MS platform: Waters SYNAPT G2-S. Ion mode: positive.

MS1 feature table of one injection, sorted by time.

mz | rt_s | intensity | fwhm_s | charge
113.106 | 507 | 4.7e2 | 6 | -
833.207 | 507 | 8.6e2 | 4 | -
536.142 | 507 | 4.1e2 | 19 | -
253.026 | 507 | 3.7e2 | 4 | -
192.071 | 507 | 3.9e2 | 3 | -
147.044 | 508 | 5.9e2 | 9 | -
136.011 | 508 | 6.2e2 | 2 | -
194.972 | 508 | 6.0e2 | 2 | -
527.042 | 508 | 4.8e2 | 1 | -
313.028 | 508 | 4.7e2 | 8 | -
150.026 | 508 | 4.1e2 | 1 | -
250.071 | 508 | 8.0e2 | 6 | -
251.070 | 508 | 3.9e2 | 1 | -
337.086 | 508 | 8.0e2 | 5 | -
263.054 | 508 | 6.8e2 | 3 | -
334.326 | 508 | 5.8e2 | 2 | -
384.249 | 508 | 3.9e2 | 7 | -
289.285 | 508 | 4.1e2 | 3 | -
949.237 | 508 | 3.8e2 | 7 | -
834.207 | 509 | 8.3e2 | 3 | 1
427.067 | 509 | 6.4e2 | 6 | -
947.238 | 510 | 5.2e2 | 3 | -
981.223 | 511 | 3.9e2 | 4 | -
364.176 | 511 | 4.8e2 | 16 | -
276.281 | 511 | 4.3e2 | 3 | -
182.185 | 511 | 4.0e2 | 9 | -
611.161 | 512 | 5.4e2 | 5 | -
134.025 | 512 | 4.1e2 | 10 | -
317.076 | 512 | 3.9e2 | 3 | -
909.219 | 512 | 3.8e2 | 3 | -
760.181 | 512 | 7.3e2 | 5 | -
511.068 | 512 | 6.2e2 | 4 | -
305.292 | 512 | 5.5e2 | 5 | -
233.238 | 512 | 5.3e2 | 7 | -
237.058 | 512 | 4.7e2 | 2 | -
907.226 | 513 | 4.2e2 | 3 | -
113.005 | 513 | 6.8e2 | 3 | -
147.158 | 514 | 4.7e2 | 3 | -
161.048 | 514 | 4.4e2 | 6 | -
281.143 | 514 | 5.5e2 | 5 | -
486.482 | 514 | 4.4e2 | 4 | -
906.219 | 514 | 7.2e2 | 9 | -
427.063 | 514 | 8.1e2 | 7 | -
445.079 | 515 | 5.6e2 | 4 | -
447.114 | 515 | 5.5e2 | 11 | -
136.008 | 517 | 6.0e2 | 9 | -
761.187 | 517 | 5.3e2 | 5 | -
132.014 | 517 | 4.3e2 | 3 | -
219.009 | 517 | 4.7e2 | 4 | -
322.168 | 517 | 3.8e2 | 9 | -
347.169 | 517 | 4.7e2 | 13 | -
686.162 | 517 | 4.1e2 | 6 | -
263.051 | 518 | 4.8e2 | 5 | -
305.294 | 518 | 4.0e2 | 7 | -
983.235 | 518 | 4.0e2 | 3 | -
238.018 | 518 | 4.9e2 | 4 | -
253.027 | 518 | 4.1e2 | 2 | -
334.325 | 518 | 5.0e2 | 5 | -
367.221 | 518 | 4.2e2 | 1 | -
240.261 | 518 | 3.9e2 | 9 | -
445.073 | 520 | 4.3e2 | 3 | -
445.077 | 520 | 5.0e2 | 9 | -
471.073 | 520 | 4.3e2 | 9 | -
145.028 | 520 | 3.8e2 | 8 | -
982.231 | 521 | 5.2e2 | 9 | -
280.112 | 521 | 4.3e2 | 3 | -
163.038 | 521 | 6.4e2 | 11 | -
219.008 | 521 | 6.2e2 | 6 | -
981.234 | 521 | 4.5e2 | 13 | -
486.483 | 521 | 5.4e2 | 7 | -
221.076 | 521 | 5.3e2 | 6 | -
447.116 | 521 | 4.1e2 | 7 | -
833.201 | 521 | 8.0e2 | 8 | 1
173.059 | 521 | 7.0e2 | 4 | -
759.200 | 521 | 4.7e2 | 1 | -
341.213 | 522 | 5.8e2 | 2 | -
908.214 | 522 | 5.8e2 | 18 | -
161.050 | 522 | 4.9e2 | 1 | -
687.168 | 522 | 4.2e2 | 1 | -
906.206 | 522 | 4.1e2 | 9 | -
536.142 | 522 | 4.1e2 | 5 | -
156.958 | 522 | 4.0e2 | 16 | -
980.232 | 522 | 5.4e2 | 16 | -
429.104 | 522 | 6.3e2 | 7 | -
458.453 | 523 | 7.4e2 | 8 | -
445.071 | 523 | 3.9e2 | 8 | -
284.321 | 523 | 3.9e2 | 8 | -
132.015 | 526 | 5.4e2 | 6 | -
367.223 | 526 | 4.0e2 | 8 | -
192.072 | 526 | 3.8e2 | 14 | -
238.017 | 527 | 5.2e2 | 7 | -
761.185 | 527 | 4.6e2 | 7 | -
760.196 | 528 | 4.0e2 | 3 | -
1056.247 | 528 | 3.8e2 | 4 | -
833.200 | 528 | 8.0e2 | 5 | -
136.009 | 528 | 6.3e2 | 8 | -
62.990 | 528 | 4.9e2 | 3 | -
981.225 | 528 | 3.8e2 | 7 | -
219.080 | 529 | 4.4e2 | 9 | -
611.157 | 529 | 4.1e2 | 14 | -
